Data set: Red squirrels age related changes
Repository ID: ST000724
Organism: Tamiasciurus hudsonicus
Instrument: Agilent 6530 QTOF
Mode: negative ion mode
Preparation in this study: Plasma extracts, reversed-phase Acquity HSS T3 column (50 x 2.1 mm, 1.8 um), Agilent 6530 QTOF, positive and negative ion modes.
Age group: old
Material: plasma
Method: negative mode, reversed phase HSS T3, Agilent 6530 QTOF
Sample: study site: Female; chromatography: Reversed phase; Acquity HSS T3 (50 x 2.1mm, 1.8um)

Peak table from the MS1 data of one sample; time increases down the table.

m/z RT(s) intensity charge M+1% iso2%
411.204 1136 7.3e3 2 48 -
635.343 1136 4.2e3 1 44 -
311.222 1136 1.4e3 - - -
257.175 1137 2.2e3 - - -
267.160 1137 1.3e3 - - -
637.358 1137 2.5e3 1 37 25
213.149 1137 2.0e3 - - -
331.248 1138 2.9e3 1 20 -
211.170 1139 7.1e3 1 16 -
578.354 1139 2.3e3 1 33 -
323.149 1140 1.5e3 - - -
651.340 1140 3.4e3 1 44 -
219.848 1140 1.7e3 - - -
329.233 1141 5.1e3 1 22 -
266.103 1142 2.5e3 - - -
315.217 1142 1.6e3 - - -
311.221 1143 1.3e3 - - -
136.892 1143 1.2e3 - - -
351.252 1144 3.0e3 1 22 -
825.391 1144 3.3e3 1 44 -
627.288 1144 1.9e3 1 41 -
241.180 1145 4.0e3 1 21 -
503.322 1145 2.1e3 1 33 -
412.195 1145 1.4e3 2 56 -
327.218 1145 1.3e3 - - -
481.206 1146 2.6e3 1 23 -
146.935 1146 1.3e3 - - -
134.889 1148 2.6e3 - - -
411.209 1148 1.8e3 - - -
625.290 1148 6.7e3 1 40 -
477.250 1148 1.6e3 1 46 -
257.175 1149 1.3e3 - - -
509.273 1150 1.2e3 - - -
358.156 1151 1.3e3 - - -
377.259 1152 1.6e3 1 27 -
395.207 1152 7.6e3 1 25 8
387.286 1153 5.7e3 1 22 -
289.120 1153 1.5e3 2 30 -
343.249 1154 1.3e3 - - -
625.353 1155 1.7e3 - - -
625.286 1156 2.6e3 1 43 -
351.215 1156 2.3e3 1 23 -
313.237 1156 1.6e3 - - -
523.261 1156 1.2e3 - - -
239.068 1157 2.9e3 1 16 -
651.338 1157 4.9e3 1 40 -
333.208 1157 2.9e3 1 20 -
633.329 1157 1.8e3 1 49 -
479.265 1157 1.3e3 - - -
475.307 1157 1.3e3 1 39 -
315.200 1159 1.5e3 - - -
219.847 1160 1.7e3 - - -
257.176 1161 8.0e3 1 16 -
445.246 1162 1.4e3 - - -
416.301 1164 8.0e3 1 33 4
471.243 1164 2.4e3 - - -
307.191 1164 1.9e3 - - -
136.889 1165 1.3e3 - - -
399.205 1165 1.2e3 1 34 -
437.218 1166 3.6e3 1 34 -
635.344 1166 3.6e3 1 36 -
653.355 1166 3.3e3 1 33 -
541.293 1167 4.5e3 1 27 45
383.185 1167 3.4e3 - - -
505.313 1167 1.4e3 - - -
471.257 1168 2.0e3 1 37 -
523.326 1170 1.5e3 1 43 -
628.313 1170 2.7e3 1 36 -
395.208 1171 7.9e3 1 23 7
630.325 1172 3.8e3 1 38 15
271.835 1172 1.8e3 - - -
627.374 1172 1.9e3 - - -
187.874 1173 1.3e3 - - -
242.945 1174 2.1e3 - - -
546.297 1174 1.5e3 - - -
178.976 1174 1.5e3 - - -
335.222 1175 5.5e3 1 28 -
705.345 1176 1.4e3 1 40 -
521.239 1176 1.2e3 - - -
215.165 1177 6.5e3 - - -
551.321 1177 2.2e3 - - -
315.253 1178 1.8e3 1 29 -
301.202 1178 1.6e3 - - -
509.273 1178 1.3e3 1 33 34
580.325 1178 2.7e3 1 31 -
269.176 1178 1.4e3 - - -
241.180 1180 2.6e3 1 19 -
611.377 1181 2.5e3 1 41 -
401.193 1181 1.9e3 - - -
995.660 1181 1.9e3 1 65 59
604.203 1181 1.2e3 1 46 68
379.212 1183 1.8e3 - - -
347.204 1183 1.8e3 - - -
309.206 1184 3.2e3 1 21 -
317.212 1184 8.3e3 1 31 -
289.122 1185 1.3e3 2 49 -
357.151 1185 1.2e3 - - -
523.327 1187 4.2e3 1 38 -
609.364 1187 1.5e3 - - -
513.298 1187 2.1e3 1 39 -
479.265 1187 1.6e3 - - -
287.223 1188 3.8e3 1 17 -
411.203 1189 4.6e3 1 21 -
145.928 1189 1.2e3 - - -
433.280 1190 2.1e3 1 37 -
497.279 1190 1.4e3 - - -
233.154 1191 5.8e3 1 14 -
307.153 1191 2.5e3 1 20 -
313.239 1191 2.1e3 1 20 -
297.123 1191 1.4e3 - - -
237.150 1192 6.7e3 1 18 -
305.138 1192 1.7e3 - - -
219.848 1192 1.4e3 - - -
371.207 1193 2.8e3 1 24 -
279.867 1193 1.8e3 - - -
578.308 1193 1.3e3 - - -
281.175 1193 2.2e3 - - -
396.210 1194 1.2e3 1 42 -
136.890 1194 1.4e3 - - -
639.374 1195 2.3e3 1 42 18
527.288 1195 1.4e3 1 33 -
395.208 1196 4.4e3 - - -
136.892 1196 1.4e3 - - -
267.196 1197 3.1e3 1 14 -
161.045 1197 1.3e3 - - -
281.863 1197 1.2e3 - - -
183.139 1197 1.9e3 - - -
483.244 1198 2.4e3 1 35 -
689.351 1198 1.8e3 1 45 -
313.238 1198 1.3e3 - - -
302.037 1198 1.2e3 - - -
277.181 1198 7.8e3 1 24 -
637.359 1199 4.1e3 1 37 -
345.168 1199 1.4e3 - - -
289.123 1199 1.3e3 - - -
271.191 1199 1.5e3 - - -
580.324 1200 1.9e3 1 42 -
663.484 1200 1.6e3 1 46 -
542.333 1201 2.3e3 - - -
624.263 1201 2.1e3 1 62 22
527.553 1201 1.4e3 - - -
604.203 1201 4.6e3 1 40 78
640.180 1201 3.0e3 1 41 97
347.208 1201 2.6e3 1 20 -
611.292 1201 2.2e3 1 49 -
614.236 1201 1.5e3 1 61 49
644.176 1201 1.3e3 - - -
479.260 1201 1.2e3 - - -
651.483 1202 3.1e3 1 51 12
457.247 1202 1.4e3 - - -
479.266 1202 1.2e3 1 38 -
241.180 1203 2.2e3 - - -
251.132 1203 7.3e3 1 18 -
495.260 1204 1.9e3 1 47 -
717.493 1204 1.4e3 1 56 -
277.166 1204 1.2e3 - - -
136.893 1205 1.3e3 - - -
305.137 1206 1.9e3 1 21 -
237.149 1206 6.9e3 1 15 -
395.208 1206 2.3e3 - - -
265.853 1207 1.4e3 - - -
215.869 1208 2.0e3 - - -
271.835 1208 1.7e3 - - -
597.292 1209 1.3e3 1 42 -
209.834 1209 1.4e3 - - -
647.381 1210 2.2e3 1 40 -
287.612 1210 1.4e3 - - -
288.620 1210 3.9e3 - - -
619.349 1211 3.4e3 1 40 -
566.278 1211 3.2e3 - - -
501.293 1211 1.3e3 - - -
203.885 1211 1.2e3 - - -
134.864 1212 1.4e3 - - -
376.076 1212 1.3e3 - - -
325.165 1212 3.6e3 - - -
387.129 1212 1.9e3 - - -
303.180 1212 1.6e3 - - -
418.019 1212 1.6e3 1 24 88
393.152 1212 1.5e3 - - -
163.897 1213 2.8e3 - - -
556.258 1213 1.4e3 - - -
391.284 1213 3.3e3 1 29 -
277.146 1214 4.7e3 1 19 -
310.210 1214 2.5e3 - - -
555.266 1214 1.4e3 - - -
217.865 1214 1.4e3 - - -
621.361 1214 1.5e3 1 39 -
269.176 1215 2.4e3 1 19 -
239.165 1215 1.9e3 1 20 -
501.283 1215 1.5e3 - - -
639.374 1217 2.5e3 1 46 17
136.893 1217 1.3e3 - - -
297.206 1217 1.2e3 - - -
471.259 1217 6.3e3 1 32 -
279.867 1217 1.5e3 - - -
613.302 1218 1.6e3 1 41 -
243.197 1218 4.4e3 1 20 -
617.333 1218 2.8e3 1 44 -
551.322 1218 1.4e3 - - -
379.246 1219 2.5e3 1 24 -
